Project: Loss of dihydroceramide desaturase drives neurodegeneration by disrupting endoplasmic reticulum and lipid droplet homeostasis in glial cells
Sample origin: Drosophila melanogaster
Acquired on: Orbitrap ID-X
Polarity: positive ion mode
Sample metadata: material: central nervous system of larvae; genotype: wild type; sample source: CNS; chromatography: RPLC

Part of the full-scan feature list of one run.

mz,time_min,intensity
607.566,20.86,5.8e4
572.395,20.86,5.6e4
648.488,20.87,4.0e4
1355.831,20.87,6.7e4
1465.910,20.87,4.4e4
1468.005,20.88,4.5e4
721.507,20.91,8.0e4
1362.942,20.98,1.3e5
1464.989,20.98,1.3e5
1367.897,21.00,4.2e4
1469.410,21.02,1.9e5
1442.399,21.02,1.8e5
1483.425,21.02,8.3e4
814.670,21.03,1.4e5
859.251,21.04,1.8e5
873.266,21.04,4.1e4
772.273,21.05,1.0e5
1415.894,21.05,5.4e4
862.249,21.06,5.9e4
1388.957,21.08,3.0e5
1393.912,21.08,1.2e5
760.648,21.08,8.8e4
732.617,21.10,5.9e4
800.716,21.15,2.9e5
721.577,21.15,7.4e4
699.595,21.16,3.0e5
744.653,21.16,2.3e5
757.649,21.16,4.3e4
1419.929,21.17,1.3e5
1441.910,21.17,6.6e4
253.239,21.22,4.2e4
473.265,21.25,4.9e4
788.894,21.26,5.7e4
1467.925,21.26,5.5e4
1470.021,21.27,4.6e4
1445.944,21.28,1.2e5
736.645,21.33,5.0e4
764.676,21.33,4.8e4
1467.004,21.35,1.7e5
733.703,21.35,7.8e4
1471.960,21.36,6.0e4
732.699,21.45,1.6e5
747.718,21.47,7.1e4
1390.974,21.49,5.3e4
762.661,21.51,1.3e5
790.691,21.51,9.1e4
746.715,21.53,1.4e5
763.664,21.53,6.8e4
791.695,21.53,5.2e4
645.595,21.53,4.1e4
816.707,21.54,2.7e5
858.754,21.54,8.4e4
690.653,21.54,4.1e4
793.632,21.55,7.7e4
817.711,21.56,1.6e5
1416.989,21.56,1.1e5
1421.944,21.56,4.0e4
872.770,21.56,5.1e4
1417.993,21.58,8.9e4
846.292,21.61,6.2e4
947.285,21.63,6.2e4
847.293,21.63,5.5e4
906.259,21.64,2.8e5
933.270,21.64,2.0e5
1443.005,21.64,1.0e5
1447.960,21.65,4.1e4
820.650,21.72,4.4e4
1469.020,21.72,5.0e4
814.692,21.74,2.8e5
884.770,21.74,6.1e4
842.723,21.74,2.2e5
774.733,21.74,5.1e4
819.647,21.76,7.3e4
883.738,21.82,7.6e4
817.610,21.82,2.5e5
853.682,21.82,2.1e5
833.584,21.82,4.8e4
839.666,21.83,2.7e5
795.629,21.83,1.4e5
208.181,21.84,5.7e4
740.676,21.84,4.9e4
882.733,21.84,8.5e4
712.645,21.84,7.7e4
866.723,21.85,1.3e5
894.754,21.86,9.0e4
739.664,21.87,8.6e4
766.691,21.87,1.3e5
738.661,21.89,1.6e5
743.616,21.90,4.3e4
769.632,21.93,8.5e4
792.707,21.94,2.5e5
834.754,21.94,7.5e4
848.770,21.97,4.8e4
217.105,22.09,4.5e4
795.647,22.11,1.7e5
860.770,22.11,1.6e5
820.730,22.11,8.8e4
875.789,22.11,6.2e4
920.311,22.11,4.8e4
874.786,22.13,1.0e5
796.651,22.13,9.2e4
253.239,22.15,5.5e4
1007.288,22.16,3.0e5
900.801,22.16,1.6e5
886.785,22.16,2.5e5
1021.304,22.16,1.6e5
888.792,22.16,4.9e4
837.637,22.18,5.4e4
821.663,22.18,2.8e5
887.789,22.18,1.6e5
857.734,22.18,4.9e4
926.817,22.20,2.2e5
863.652,22.20,8.0e4
883.750,22.20,7.6e4
884.753,22.22,4.7e4
873.694,22.29,2.6e5
938.817,22.29,2.5e5
952.832,22.29,1.6e5
909.765,22.29,5.0e4
889.668,22.30,5.9e4
802.765,22.33,4.1e4
899.710,22.37,4.7e4
964.832,22.38,4.6e4
924.793,22.39,4.2e4
894.754,22.41,2.1e5
922.786,22.41,1.5e5
830.723,22.45,4.4e4
740.676,22.45,7.9e4
850.786,22.47,9.2e4
836.770,22.47,1.3e5
771.647,22.48,1.4e5
851.789,22.49,4.9e4
862.786,22.53,3.1e5
833.735,22.53,4.4e4
994.330,22.53,4.4e4
797.663,22.54,2.9e5
876.801,22.54,1.8e5
813.637,22.54,5.1e4
890.808,22.56,9.5e4
904.823,22.56,6.8e4
860.753,22.56,4.3e4
840.656,22.56,4.1e4
859.750,22.59,8.9e4
1099.320,22.59,8.0e4
1095.323,22.60,2.3e5
839.652,22.60,8.3e4
885.765,22.68,2.0e5
865.668,22.68,1.6e5
852.704,22.68,4.4e4
934.672,22.70,6.4e4
912.784,22.72,9.0e4
877.717,22.73,1.4e5
880.718,22.74,1.7e5
911.781,22.74,1.5e5
780.708,22.74,4.7e4
908.749,22.74,1.2e5
927.819,22.74,6.8e4
891.684,22.75,1.5e5
960.687,22.76,4.7e4
806.723,22.76,6.6e4
834.754,22.78,4.4e4
966.848,22.79,2.0e5
980.864,22.79,1.4e5
923.781,22.80,9.5e4
901.725,22.80,1.9e5
981.867,22.81,9.8e4
860.770,22.83,5.6e4
832.739,22.84,8.9e4
728.659,22.84,6.6e4
700.627,22.84,5.1e4
886.785,22.88,5.5e4
858.754,22.93,7.3e4
768.707,22.95,8.3e4
799.679,22.96,2.0e5
769.711,22.97,4.4e4
878.817,22.97,1.6e5
864.801,22.98,2.3e5
841.668,23.01,1.3e5
861.766,23.01,1.2e5
910.671,23.02,6.2e4
906.839,23.03,1.2e5
888.803,23.04,5.0e4
867.684,23.04,2.1e5
887.781,23.05,2.3e5
205.075,23.05,4.8e4
889.805,23.06,4.1e4
936.687,23.07,1.0e5
888.784,23.07,1.0e5
919.842,23.07,7.9e4
933.858,23.07,6.6e4
909.668,23.08,4.5e4
894.703,23.11,1.2e5
913.797,23.12,2.1e5
935.684,23.12,4.1e4
893.699,23.13,2.0e5
929.834,23.13,1.2e5
914.819,23.13,4.5e4
915.821,23.13,4.2e4
962.703,23.13,7.6e4
959.874,23.15,5.5e4
